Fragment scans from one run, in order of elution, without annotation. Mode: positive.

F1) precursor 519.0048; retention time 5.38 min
<peaks>
195.1350/0.56
231.1435/0.36
235.1471/1.00
263.1421/0.33
283.2303/0.42
284.1415/0.45
294.2127/0.35
311.1313/0.35
312.9697/0.44
315.1968/0.57
328.1559/0.52
386.4705/0.35
395.4817/0.46
424.4808/0.78
426.2651/0.35
441.2997/0.49
451.5044/0.49
484.3028/0.38
501.3061/0.49
516.2998/0.37
517.3130/0.96
517.3471/0.69
</peaks>

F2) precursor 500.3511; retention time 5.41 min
<peaks>
223.1667/0.04
239.0680/0.04
249.1672/0.05
253.1588/0.04
256.9975/0.04
259.1701/0.04
269.1201/0.08
279.1723/0.04
306.0656/0.04
311.2007/0.05
355.2679/0.04
375.2745/0.04
385.2486/0.05
399.2475/0.04
421.2678/0.04
438.3770/0.04
449.2710/0.04
469.2564/0.05
497.3086/0.05
498.2920/0.09
498.3168/0.08
500.3493/1.00
</peaks>

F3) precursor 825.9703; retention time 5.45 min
<peaks>
297.2178/0.14
315.1476/0.14
326.0417/0.11
333.2336/0.11
365.7209/0.11
415.1325/0.12
427.2296/0.15
439.0934/0.11
510.3556/0.13
521.3181/0.16
556.3299/0.13
571.1367/0.11
591.3815/0.14
608.3120/0.13
633.3086/0.13
695.1629/0.15
722.7830/0.13
737.1923/0.12
801.2997/0.13
822.0423/0.17
823.4337/0.20
825.9612/1.00
</peaks>

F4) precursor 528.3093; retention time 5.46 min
<peaks>
197.1012/0.08
215.1403/0.07
240.1033/0.10
241.1603/0.09
245.1430/0.08
251.1801/0.09
277.0150/0.11
277.0696/0.10
280.1667/0.07
284.2141/0.07
286.1806/0.09
299.1678/0.08
361.1785/0.08
398.1447/0.08
455.2275/0.08
467.3123/0.08
468.2670/0.08
494.3003/0.14
509.3181/0.22
525.2808/0.08
525.3359/0.08
528.3165/1.00
</peaks>

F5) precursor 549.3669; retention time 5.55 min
<peaks>
204.1071/0.09
217.1059/0.07
259.2079/0.08
271.9316/0.11
273.1982/0.06
287.0231/0.06
297.2214/0.06
325.2149/0.08
355.1939/0.14
360.1667/0.05
371.2023/0.07
372.2525/0.07
407.2566/0.07
419.7681/0.06
453.1816/0.07
460.4986/0.07
512.2870/0.06
546.3121/0.07
547.2808/0.06
547.3218/0.07
547.3618/0.13
549.3663/1.00
</peaks>

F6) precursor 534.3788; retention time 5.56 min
<peaks>
183.1187/0.19
187.1516/0.12
199.1427/0.09
216.1198/0.10
230.0889/0.11
239.1427/0.19
246.0991/0.11
267.2134/0.10
285.1231/0.13
285.2124/0.11
327.1245/0.11
336.3773/0.10
347.1944/0.11
349.2902/0.14
367.2976/0.13
409.3575/0.10
415.2568/0.11
502.3468/0.15
511.0105/0.10
512.3421/0.10
532.2957/0.13
534.3784/1.00
</peaks>

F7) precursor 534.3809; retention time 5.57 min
<peaks>
173.0979/0.19
191.1456/0.17
195.1177/0.31
211.2108/0.17
228.1908/0.18
240.1493/0.19
258.1394/0.19
274.0471/0.26
288.0895/0.20
297.0774/0.17
297.2594/0.17
324.1183/0.21
367.3021/0.39
391.2065/0.23
397.0092/0.19
397.1583/0.18
399.2649/0.20
427.1398/0.21
456.7387/0.18
483.6746/0.20
485.2245/0.21
534.3768/1.00
</peaks>

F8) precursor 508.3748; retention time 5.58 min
<peaks>
175.1072/0.09
181.0953/0.09
187.1498/0.11
190.9505/0.09
213.0874/0.12
233.1263/0.15
248.1428/0.09
257.0858/0.08
283.1983/0.09
291.2157/0.10
305.1412/0.12
326.0469/0.10
339.9937/0.09
366.2063/0.11
370.9706/0.10
377.8862/0.11
393.2773/0.10
405.1958/0.10
478.1263/0.08
489.3926/0.10
505.3206/0.08
508.3752/1.00
</peaks>

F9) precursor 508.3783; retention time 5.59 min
<peaks>
185.1362/0.12
201.1028/0.13
204.1789/0.14
213.1640/0.16
215.1761/0.15
248.1155/0.12
301.1480/0.12
320.9888/0.17
357.2111/0.13
389.3250/0.25
404.1813/0.16
407.3333/0.20
411.3310/0.14
421.3011/0.16
422.2746/0.12
448.2653/0.17
453.9453/0.23
477.0635/0.14
480.5389/0.14
492.2852/0.12
506.3556/0.13
508.3763/1.00
</peaks>

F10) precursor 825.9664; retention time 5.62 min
<peaks>
201.1213/0.10
277.0990/0.13
347.2166/0.14
363.6740/0.14
399.1363/0.10
402.1686/0.11
420.1180/0.09
428.1556/0.11
461.1816/0.12
537.3585/0.12
553.2290/0.12
569.6699/0.09
619.0914/0.10
624.2615/0.09
637.0318/0.09
637.6514/0.09
668.2766/0.10
673.7473/0.10
681.8193/0.12
797.2582/0.09
806.8090/0.09
825.9680/1.00
</peaks>

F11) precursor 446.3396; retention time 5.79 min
<peaks>
175.1443/0.11
184.1232/0.16
189.0877/0.18
193.1523/0.12
219.1042/0.16
231.0925/0.11
239.1137/0.12
249.1844/0.11
259.1695/0.11
269.1531/0.10
269.1957/0.10
290.1795/0.12
299.1343/0.12
304.0658/0.16
304.1209/0.15
323.0422/0.12
327.2226/0.11
361.0108/0.10
383.3242/0.08
427.1633/0.09
443.3706/0.09
446.3439/1.00
</peaks>

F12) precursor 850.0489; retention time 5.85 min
<peaks>
437.1924/0.49
438.1990/0.07
808.0010/1.00
809.0023/0.17
810.0059/0.04
</peaks>

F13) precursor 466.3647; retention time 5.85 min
<peaks>
189.1206/0.03
213.1302/0.03
216.1446/0.04
221.1558/0.02
259.0775/0.02
265.1189/0.02
272.1006/0.03
279.2131/0.02
309.1463/0.04
310.2248/0.03
317.0776/0.03
319.1663/0.03
362.2754/0.02
367.2934/0.02
385.3109/0.02
405.3068/0.02
409.2088/0.02
434.3373/0.08
435.3611/0.02
435.6906/0.03
463.3023/0.02
466.3661/1.00
</peaks>

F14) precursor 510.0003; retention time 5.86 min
<peaks>
203.0683/0.13
203.1744/0.15
215.1392/0.13
269.0174/0.12
273.1803/0.11
325.6511/0.16
339.2444/0.11
360.1558/0.10
365.1881/0.10
366.2733/0.10
397.3657/0.11
400.1104/0.15
409.3066/0.10
411.2538/0.10
417.3546/0.17
431.3222/0.13
455.3282/0.12
465.2921/0.10
507.3227/0.18
507.3632/1.00
508.3349/0.14
508.3728/0.32
</peaks>

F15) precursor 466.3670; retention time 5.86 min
<peaks>
195.1150/0.03
206.1107/0.03
239.0051/0.02
241.1192/0.02
269.1960/0.03
291.2350/0.03
296.2280/0.02
297.1489/0.03
305.1922/0.02
307.2110/0.03
307.2356/0.02
311.1381/0.02
340.0956/0.02
373.2490/0.02
381.2279/0.02
408.2581/0.03
434.3416/0.11
435.3512/0.02
441.3369/0.02
447.3002/0.02
464.3468/0.04
466.3678/1.00
</peaks>

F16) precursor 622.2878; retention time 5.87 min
<peaks>
187.1077/0.14
209.1412/0.16
223.1514/0.15
228.1719/0.13
259.1899/0.12
262.1628/0.11
282.1898/0.12
308.2484/0.13
387.3042/0.13
405.2848/0.15
409.3666/0.11
433.1762/0.12
442.2202/0.17
502.2425/0.33
502.2811/0.12
503.2473/0.16
559.2989/0.13
562.2641/1.00
563.2719/0.43
564.2705/0.17
565.2906/0.13
619.3790/0.12
</peaks>

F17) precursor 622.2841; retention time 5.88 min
<peaks>
219.9630/0.18
240.1838/0.25
259.1628/0.13
280.0847/0.15
321.1656/0.17
324.1210/0.16
340.0770/0.15
356.1248/0.21
397.1564/0.13
399.0320/0.13
413.9800/0.14
440.1091/0.16
458.9481/0.15
465.0294/0.22
502.2399/0.45
503.2397/0.15
514.8285/0.15
562.2617/1.00
563.2684/0.19
581.3079/0.25
619.3969/0.24
620.4462/0.16
</peaks>

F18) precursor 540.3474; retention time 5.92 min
<peaks>
184.0708/0.02
245.2230/0.02
259.9985/0.02
283.0890/0.03
289.1341/0.02
295.0929/0.03
335.2556/0.02
348.9822/0.03
351.1703/0.02
357.2434/0.03
366.8877/0.02
369.2629/0.02
434.9012/0.02
473.3302/0.02
481.2275/0.03
491.2006/0.02
494.2555/0.02
498.0980/0.02
521.2813/0.04
533.3860/0.02
537.3602/0.02
540.3475/1.00
</peaks>

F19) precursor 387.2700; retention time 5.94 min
<peaks>
177.1257/0.05
201.1250/0.06
229.1498/0.05
247.1692/0.07
261.0982/0.05
266.1548/0.06
273.1645/0.08
294.2762/0.06
298.1106/0.05
308.8317/0.05
317.2531/0.04
326.2373/0.04
346.2349/0.04
349.9077/0.06
369.3097/0.06
373.1596/0.05
373.9544/0.02
385.2738/0.05
385.3335/0.06
387.2704/1.00
</peaks>

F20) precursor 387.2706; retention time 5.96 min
<peaks>
172.1225/0.06
178.0835/0.19
189.1621/0.12
217.1780/0.22
227.0579/0.19
240.9583/0.26
241.1044/0.21
280.0964/0.14
307.2317/0.18
324.2849/0.21
351.1842/0.13
351.9598/0.13
367.0145/0.15
369.2751/0.14
387.2724/1.00
</peaks>

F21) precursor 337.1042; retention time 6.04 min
<peaks>
186.2176/0.12
190.0990/0.15
209.1066/0.15
213.1654/0.09
214.1359/0.14
217.1065/0.07
228.9747/0.13
251.1073/0.07
255.9373/0.04
256.2679/0.17
256.9719/0.03
257.2753/0.04
267.0409/0.07
268.8575/0.07
285.0884/0.11
296.3241/0.08
301.2174/0.12
328.0533/0.08
337.1007/1.00
</peaks>

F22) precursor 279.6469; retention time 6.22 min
<peaks>
181.0237/0.15
184.0403/0.11
184.0732/0.42
192.9533/0.18
195.0655/0.18
197.1327/0.21
202.0526/0.18
210.9615/0.24
216.2002/0.18
217.1560/0.11
222.0927/0.20
239.9751/0.11
240.0992/1.00
241.0046/0.10
241.0978/0.19
251.0751/0.11
254.9991/0.10
261.0740/0.10
262.0283/0.12
263.1347/0.11
270.0370/0.17
271.1416/0.17
</peaks>

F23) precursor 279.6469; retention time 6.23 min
<peaks>
166.0601/0.18
173.1555/0.22
181.0258/0.16
184.0741/0.25
189.0400/0.11
195.1030/0.09
197.0849/0.18
200.2240/0.07
207.0592/0.13
210.9690/0.23
217.0800/0.12
240.0989/1.00
241.0985/0.15
243.1307/0.10
257.1036/0.16
258.0398/0.29
259.1577/0.13
262.1249/0.13
270.0328/0.08
</peaks>

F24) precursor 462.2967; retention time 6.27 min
<peaks>
170.1217/0.09
182.0564/0.84
183.0555/0.14
185.0662/0.11
187.1496/0.10
231.1352/0.11
235.1288/0.11
255.2070/0.09
257.1499/0.09
259.0554/0.11
262.1488/0.09
267.1836/0.10
282.9058/0.12
283.2031/0.09
285.1881/0.16
294.1552/0.09
299.2156/0.13
337.2705/1.00
347.2408/0.11
407.3273/0.17
413.3132/0.09
444.3618/0.09
</peaks>

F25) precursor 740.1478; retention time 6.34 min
<peaks>
203.1803/0.30
279.7650/0.29
280.1546/1.00
285.1796/0.31
309.2139/0.33
313.1371/0.30
319.1943/0.42
363.1807/0.30
370.0878/0.29
390.6613/0.31
440.3519/0.38
500.2734/0.33
501.1056/0.29
502.9951/0.33
532.7376/0.38
540.4201/0.39
594.2742/0.33
607.2210/0.29
649.2973/0.31
710.4957/0.31
736.3885/0.46
737.4917/0.52
</peaks>

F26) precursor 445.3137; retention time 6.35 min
<peaks>
168.0071/0.08
185.1327/0.08
227.0878/0.10
241.0733/0.08
241.1561/0.10
299.1660/0.08
303.1566/0.06
306.1972/0.06
309.2262/0.11
315.1908/0.06
357.1563/0.07
384.3747/0.06
391.2249/0.10
410.3198/0.07
415.2266/0.08
425.3222/0.08
426.3444/0.12
429.1827/0.08
430.2741/0.05
432.1761/0.06
442.3511/0.07
445.3120/1.00
</peaks>

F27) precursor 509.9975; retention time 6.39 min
<peaks>
184.0730/1.00
270.0627/0.06
273.2635/0.11
324.0962/0.08
325.2664/0.08
337.2707/0.18
338.2834/0.08
409.3101/0.07
436.1935/0.07
441.2909/0.07
441.7611/0.08
449.7194/0.08
454.9600/0.07
485.2872/0.07
490.3327/0.10
491.3276/0.07
493.3564/0.07
495.3142/0.09
507.2965/0.07
508.2375/0.07
508.3408/0.37
508.4066/0.12
</peaks>

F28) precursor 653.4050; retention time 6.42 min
<peaks>
175.0714/0.09
189.1620/0.08
193.1857/0.07
199.1479/0.10
201.1607/0.16
203.1420/0.08
205.1557/0.20
215.1372/0.09
215.1822/0.10
216.1463/0.11
217.1570/0.32
313.2725/0.09
397.3112/0.34
399.3117/0.08
437.3449/0.26
438.3460/0.29
455.3487/0.46
456.3545/0.09
473.3600/1.00
474.3676/0.29
475.3661/0.07
553.3604/0.09
</peaks>

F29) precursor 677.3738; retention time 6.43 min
<peaks>
184.0707/0.04
187.0838/0.02
199.1664/0.02
247.1270/0.02
292.2506/0.02
306.0308/0.02
313.2688/0.03
326.0258/0.03
393.2975/0.03
397.3024/0.03
473.8017/0.03
494.1664/0.03
506.2778/0.03
515.3224/0.14
553.2513/0.02
560.1376/0.02
577.3044/0.03
621.2427/0.02
663.3793/0.02
663.9152/0.03
675.3853/0.03
677.3704/1.00
</peaks>

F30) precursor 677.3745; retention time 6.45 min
<peaks>
184.0698/0.05
205.0542/0.04
295.1528/0.04
318.2083/0.04
322.9162/0.04
326.2805/0.03
339.0551/0.04
346.6817/0.04
349.0929/0.04
409.1826/0.04
424.1396/0.03
499.2897/0.04
503.1664/0.04
504.3505/0.04
543.2014/0.04
547.3177/0.05
577.3134/0.17
660.3837/0.05
660.4158/0.04
666.8902/0.06
675.3624/0.08
677.3766/1.00
</peaks>

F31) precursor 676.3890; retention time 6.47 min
<peaks>
184.0542/0.19
289.2113/0.22
289.2913/0.18
319.1775/0.22
329.1881/0.18
337.2743/0.19
399.2520/0.18
407.2605/0.22
437.1053/0.18
459.1204/0.18
513.3203/0.22
515.3043/0.28
557.3240/0.19
558.2825/0.22
573.7662/0.19
575.4922/0.20
604.9926/0.22
621.1555/0.19
623.3699/0.20
632.3950/0.26
674.4061/0.24
676.3901/1.00
</peaks>

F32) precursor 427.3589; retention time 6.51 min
<peaks>
183.1236/0.10
185.1326/0.15
189.1723/0.12
193.1234/0.13
205.2012/0.15
210.9980/0.13
215.1825/0.10
229.1960/0.09
231.1747/0.10
239.1444/0.10
245.2254/0.10
267.2182/0.10
269.9969/0.10
273.0249/0.11
290.2468/0.13
312.2816/0.21
315.2705/0.12
365.3234/0.12
381.3513/0.15
385.3492/0.12
408.2274/0.14
427.3565/1.00
</peaks>

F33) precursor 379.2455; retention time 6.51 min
<peaks>
185.0708/0.10
199.1487/0.11
202.1027/0.07
213.0128/0.14
219.0008/0.10
231.1319/0.10
237.0019/0.12
237.0906/0.08
238.9554/0.11
243.1673/0.09
244.9874/0.10
255.0167/0.57
272.9196/0.12
273.0275/1.00
273.1055/0.15
274.0338/0.09
279.1488/0.09
291.0379/0.11
297.0496/0.11
321.2499/0.09
332.2128/0.10
338.1530/0.07
</peaks>

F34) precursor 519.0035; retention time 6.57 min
<peaks>
184.0729/1.00
184.1138/0.20
189.1212/0.09
199.0403/0.13
225.0969/0.09
227.1713/0.10
258.1121/0.08
290.1378/0.09
304.2654/0.10
312.9557/0.13
333.0215/0.08
395.9848/0.11
396.2243/0.10
404.4876/0.10
424.4717/0.08
431.7574/0.08
433.4862/0.08
451.2675/0.11
451.4934/0.18
504.3360/0.08
504.4747/0.08
517.3524/0.15
</peaks>

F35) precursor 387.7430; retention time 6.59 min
<peaks>
225.1613/0.02
239.1789/0.02
259.1066/0.02
262.0549/0.02
274.1684/0.02
288.6924/0.03
294.1810/0.02
297.6977/0.04
302.6906/0.02
305.1806/0.02
317.2009/0.11
317.7019/0.08
330.7115/0.03
331.1982/0.04
335.1873/0.04
345.2401/0.02
353.1956/0.03
373.7474/0.10
374.2485/0.06
374.7494/0.05
379.7390/0.02
387.7430/1.00
</peaks>

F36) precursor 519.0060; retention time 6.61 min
<peaks>
184.0724/1.00
188.1550/0.07
236.1599/0.08
251.0815/0.07
259.0702/0.09
262.1074/0.09
267.1542/0.08
314.9871/0.07
331.1974/0.09
335.1087/0.07
341.2690/0.08
395.4833/0.10
397.1947/0.08
397.2513/0.09
404.4898/0.08
422.6567/0.11
433.9351/0.10
449.1998/0.09
451.4988/0.10
507.7866/0.09
517.2236/0.14
517.3438/0.11
</peaks>

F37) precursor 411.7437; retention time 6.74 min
<peaks>
189.1674/0.01
205.1603/0.01
217.0419/0.01
268.1773/0.02
290.1952/0.01
305.6837/0.01
307.1331/0.01
317.3345/0.01
319.2986/0.01
332.1954/0.02
341.2034/0.10
341.7281/0.02
354.7162/0.05
355.2060/0.02
362.2173/0.02
362.7236/0.02
377.2135/0.01
397.7424/0.18
398.2455/0.04
402.7378/0.03
403.2368/0.01
411.7421/1.00
</peaks>

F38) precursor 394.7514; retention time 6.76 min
<peaks>
248.1536/0.03
253.1922/0.04
257.1917/0.02
268.1784/0.03
290.1810/0.03
297.6982/0.04
324.2100/0.17
325.2221/0.04
329.2103/0.05
336.2293/0.03
337.2035/0.04
338.2021/0.05
345.2336/0.12
345.7332/0.04
349.1677/0.03
359.7551/0.04
372.7437/0.04
380.7530/0.16
381.2521/0.09
385.7505/0.10
387.7366/0.03
394.7502/1.00
</peaks>

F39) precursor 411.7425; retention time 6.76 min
<peaks>
171.1144/0.03
228.0448/0.03
266.9362/0.03
272.1486/0.03
272.1684/0.03
277.1816/0.03
295.1637/0.03
307.1694/0.05
317.1973/0.03
324.2059/0.03
329.2135/0.03
341.2036/0.07
349.1131/0.03
350.2193/0.03
362.2188/0.05
369.2135/0.03
380.2321/0.03
389.2379/0.06
397.7428/0.22
398.2453/0.05
409.3456/0.03
411.7437/1.00
</peaks>

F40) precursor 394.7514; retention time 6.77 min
<peaks>
186.1331/0.06
215.1805/0.08
224.1598/0.08
261.2183/0.05
272.1588/0.09
293.1626/0.07
296.2373/0.06
307.2031/0.08
313.1889/0.11
324.2087/0.07
324.7084/0.08
325.2121/0.07
332.2166/0.05
333.1184/0.05
345.7239/0.09
364.3335/0.05
378.1181/0.07
380.7545/0.12
381.2467/0.14
392.2988/0.05
393.1923/0.06
394.7508/1.00
</peaks>

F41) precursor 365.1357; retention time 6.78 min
<peaks>
178.9925/0.10
233.1118/0.15
256.1779/0.14
269.1822/0.07
271.1657/0.13
276.1082/0.21
284.3006/0.19
296.8582/0.12
298.1006/0.13
312.0899/0.15
313.2060/0.08
345.2164/0.13
363.2431/0.14
365.1330/1.00
</peaks>

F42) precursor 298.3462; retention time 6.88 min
<peaks>
179.0435/0.06
183.0913/0.06
187.1129/0.05
215.1482/0.07
218.0430/0.06
233.0597/0.06
237.0481/0.07
267.2273/0.08
282.2736/0.06
296.1924/0.04
298.3493/1.00
</peaks>

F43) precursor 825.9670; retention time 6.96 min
<peaks>
182.0294/0.08
227.1225/0.08
281.1382/0.08
313.2978/0.08
321.1936/0.08
337.2785/0.08
338.0630/0.08
369.1100/0.14
483.4169/0.11
519.2745/0.08
641.4108/0.08
688.7764/0.09
705.4262/0.14
712.3562/0.08
748.2291/0.08
812.0495/0.09
822.0027/0.10
823.0156/0.09
823.3956/0.12
823.4630/0.13
823.5588/0.09
825.9720/1.00
</peaks>

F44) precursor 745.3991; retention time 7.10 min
<peaks>
191.1808/0.14
213.1656/0.13
247.1702/0.12
248.0546/0.14
326.0733/0.11
326.2314/0.13
342.1985/0.17
342.2259/0.14
423.2335/0.12
435.0427/0.13
500.3269/0.15
508.4321/0.13
524.7635/0.13
526.2214/0.14
530.2606/0.13
551.3029/0.15
647.3483/0.15
673.3228/0.16
674.4641/0.12
712.5417/0.12
739.4120/0.13
745.4021/1.00
</peaks>

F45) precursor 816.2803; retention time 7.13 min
<peaks>
255.2049/0.07
309.0748/1.00
310.0854/0.10
377.3164/0.06
399.1192/0.42
427.1160/0.16
437.3397/0.08
438.3439/0.07
441.1039/0.07
445.1313/0.14
489.1655/0.07
523.4710/0.37
524.4836/0.06
545.1577/0.07
547.8220/0.07
563.1629/0.09
564.1765/0.13
607.1860/0.07
617.3691/0.07
692.3944/0.06
721.0325/0.07
738.8704/0.06
</peaks>

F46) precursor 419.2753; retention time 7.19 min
<peaks>
187.1518/0.05
190.1638/0.05
202.1623/0.05
203.1820/0.04
214.1213/0.06
226.9031/0.03
232.9798/0.04
255.2088/0.04
286.9527/0.05
293.1368/0.12
293.2052/0.04
294.1426/0.04
299.2375/0.07
308.2265/0.04
333.1674/0.13
339.2663/0.05
344.2267/0.05
353.3088/0.04
393.1885/0.04
401.3068/0.04
417.3417/0.04
419.2778/1.00
</peaks>

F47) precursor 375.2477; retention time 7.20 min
<peaks>
213.1757/0.07
223.1433/0.07
231.1135/0.07
249.1145/0.09
250.0201/0.09
250.1085/0.03
250.2157/0.08
268.3023/0.11
333.2261/0.07
341.2273/0.07
355.2078/0.06
357.1638/0.06
373.2215/0.07
375.2513/1.00
</peaks>

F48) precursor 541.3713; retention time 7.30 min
<peaks>
211.0966/0.13
221.1890/0.14
246.0620/0.10
262.1752/0.09
263.1831/0.11
291.1313/0.11
291.2049/0.10
295.2411/0.10
296.1957/0.11
340.2093/0.12
376.1325/0.11
451.2430/0.10
471.1049/0.10
474.1060/0.10
479.2900/0.11
482.3240/0.11
499.3324/0.11
500.0890/0.12
511.2357/0.10
539.2301/0.12
539.2866/0.16
541.3669/1.00
</peaks>

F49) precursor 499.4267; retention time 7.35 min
<peaks>
173.0960/0.08
201.1665/0.11
213.1217/0.09
216.1632/0.08
217.1611/0.11
219.1801/0.13
268.1291/0.10
273.2026/0.11
301.2162/0.08
323.2541/0.11
337.2090/0.08
378.2415/0.12
418.2829/0.08
449.3163/0.13
453.2369/0.09
454.9338/0.09
463.4026/1.00
464.4063/0.46
481.4115/0.57
483.2739/0.08
496.3057/0.10
499.4219/0.98
</peaks>

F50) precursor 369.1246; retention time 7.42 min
<peaks>
165.0662/0.09
166.0861/0.16
186.9968/0.11
189.1586/0.10
195.0777/0.08
196.0844/0.11
198.0877/0.08
203.1783/0.11
212.9913/0.11
215.0806/0.12
242.1088/0.10
243.0521/0.20
255.1187/0.10
256.1427/0.18
261.0635/0.17
262.0681/0.14
271.1485/0.12
279.0765/0.23
280.0804/0.08
285.0143/0.09
324.3516/0.09
369.1216/1.00
</peaks>

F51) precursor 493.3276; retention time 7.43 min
<peaks>
184.0746/0.16
185.1138/0.11
205.0840/0.08
214.1631/0.08
233.2207/0.08
261.2226/0.11
263.0165/0.08
273.1840/0.12
279.2068/0.10
298.1025/0.10
304.2773/0.10
310.1914/0.09
380.1913/0.09
384.3083/0.09
391.2974/0.21
398.9230/0.09
414.3009/0.10
434.2567/0.09
447.0194/0.11
464.4575/0.10
491.3100/0.08
493.3275/1.00
</peaks>

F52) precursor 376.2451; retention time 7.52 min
<peaks>
178.0485/0.14
195.1146/0.14
204.0904/0.18
222.1341/0.08
249.0582/0.07
252.9673/0.05
264.1365/0.13
265.1293/0.15
292.2279/0.14
316.2288/0.31
317.2231/0.09
319.2255/0.11
319.2576/0.12
332.2100/0.06
340.1610/0.11
363.2263/0.14
363.8177/0.06
374.3495/0.26
376.2429/1.00
</peaks>

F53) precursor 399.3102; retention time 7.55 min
<peaks>
173.1286/0.09
175.0574/0.03
238.1205/0.09
241.1952/0.06
287.7054/0.06
289.1034/0.05
319.2986/0.07
333.2974/0.06
335.1698/0.05
341.2335/0.05
380.3338/0.08
381.1777/0.05
396.3322/0.05
397.2818/0.05
399.3073/1.00
</peaks>

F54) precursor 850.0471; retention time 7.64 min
<peaks>
184.0730/0.11
277.1924/0.03
299.2554/0.12
308.7694/0.03
375.2311/0.03
397.2386/0.05
790.5612/0.03
808.0015/1.00
809.0019/0.13
846.5620/0.04
846.6097/0.04
848.5186/0.03
</peaks>

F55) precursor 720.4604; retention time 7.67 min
<peaks>
179.1378/0.08
184.0708/0.34
187.0890/0.11
194.9990/0.43
228.1951/0.09
239.2445/0.13
247.2525/0.12
286.1168/0.10
299.2543/0.15
309.3072/0.09
323.1455/0.10
372.0879/0.10
427.3786/0.15
524.4717/0.08
559.1983/0.09
579.3676/0.10
607.3634/0.10
660.3756/0.11
661.3240/0.10
661.3751/0.09
717.4699/0.10
720.4524/1.00
</peaks>

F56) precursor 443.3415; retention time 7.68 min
<peaks>
177.1599/0.59
187.1076/0.51
189.1648/0.62
191.1846/0.59
195.1191/0.71
209.1400/0.69
212.1542/1.00
225.1237/0.46
256.2188/0.48
267.1786/0.55
272.2565/0.71
275.1562/0.48
285.1931/0.51
337.9633/0.58
374.2954/0.50
385.2685/0.50
386.2691/0.52
389.2438/0.76
401.2402/0.49
409.3362/0.79
440.3723/0.55
441.3210/0.47
</peaks>

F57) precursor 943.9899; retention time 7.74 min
<peaks>
247.1508/0.17
264.0458/0.20
266.2518/0.19
313.2709/0.17
339.2985/0.20
421.3098/0.21
423.2025/0.23
457.2847/0.18
467.3197/0.17
467.3515/0.29
542.4148/0.18
569.3526/0.17
572.8453/0.18
580.1785/0.17
640.6033/0.20
682.6325/1.00
683.6392/0.34
684.6312/0.22
696.3430/0.24
813.2491/0.18
891.5562/0.20
939.6117/0.20
</peaks>

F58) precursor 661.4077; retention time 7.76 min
<peaks>
201.1676/0.13
210.0735/0.12
214.0702/0.14
222.1502/0.12
298.3176/0.11
304.0519/0.12
321.2576/0.13
324.2091/0.11
331.2260/0.15
339.2276/0.14
345.2056/0.12
432.1888/0.17
441.1743/0.14
481.3604/0.66
482.3598/0.16
522.4488/0.12
524.4255/0.11
546.1953/0.14
563.5144/0.12
624.2498/0.14
659.4517/0.13
661.4048/1.00
</peaks>

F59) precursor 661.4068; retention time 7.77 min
<peaks>
261.1451/0.12
289.1699/0.12
310.1976/0.18
318.1369/0.16
331.2366/0.13
337.2729/0.15
342.1248/0.13
351.2884/0.12
371.1829/0.13
379.2375/0.20
386.1905/0.13
481.3612/0.49
482.3679/0.14
521.4286/0.13
551.3489/0.13
566.2498/0.12
590.3607/0.15
600.4543/0.14
623.2556/0.13
659.4420/0.21
659.4919/0.16
661.4067/1.00
</peaks>

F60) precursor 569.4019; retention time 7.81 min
<peaks>
225.1084/0.05
229.0585/0.05
233.2284/0.05
244.1295/0.06
251.1335/0.05
265.2531/0.04
303.1858/0.04
311.3036/0.06
362.2060/0.06
363.3352/0.04
442.9854/0.04
473.3336/0.03
483.2717/0.05
495.3072/0.06
506.3966/0.05
513.3216/0.07
525.0847/0.03
549.3411/0.11
550.3429/0.04
554.2075/0.03
567.3786/0.05
569.3993/1.00
</peaks>

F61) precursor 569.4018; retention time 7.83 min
<peaks>
184.0719/0.06
239.0947/0.09
271.1737/0.06
307.2200/0.07
315.0743/0.09
329.2438/0.07
333.2939/0.10
353.2100/0.06
373.1566/0.07
383.0017/0.07
423.1154/0.09
455.3615/0.07
477.3118/0.08
507.3024/0.10
539.2933/0.07
542.2651/0.08
549.3980/0.10
563.3060/0.07
566.3738/0.08
567.2584/0.07
567.3681/0.07
569.4050/1.00
</peaks>

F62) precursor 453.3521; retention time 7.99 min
<peaks>
177.0941/0.14
185.1392/0.15
187.1452/0.14
199.1117/0.19
207.0015/0.14
211.1428/0.29
227.1539/0.13
233.1553/0.22
234.1542/0.21
235.1577/0.17
237.1645/0.16
247.1468/0.14
256.2112/0.14
299.2314/0.14
310.1858/0.22
351.2458/0.15
375.3038/0.47
376.3197/0.15
403.2401/0.13
407.3209/0.14
435.3450/0.15
453.3554/1.00
</peaks>

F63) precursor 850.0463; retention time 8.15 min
<peaks>
184.0724/0.16
185.0773/0.06
299.2575/0.09
807.9971/1.00
809.0072/0.12
</peaks>

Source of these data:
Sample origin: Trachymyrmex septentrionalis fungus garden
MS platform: maXis
Study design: Fungus garden samples from the ant Trachymyrmex septentrionalis were collected at several sites and extracted for untargeted LC-MS/MS. The data serve as a test set for the Network Annotation Propagation tool, with no experimental comparison.
Method: C18 reversed phase, ESI, maXis Q-TOF
Material: fungus garden
Extract: dichloromethane/methanol
Study: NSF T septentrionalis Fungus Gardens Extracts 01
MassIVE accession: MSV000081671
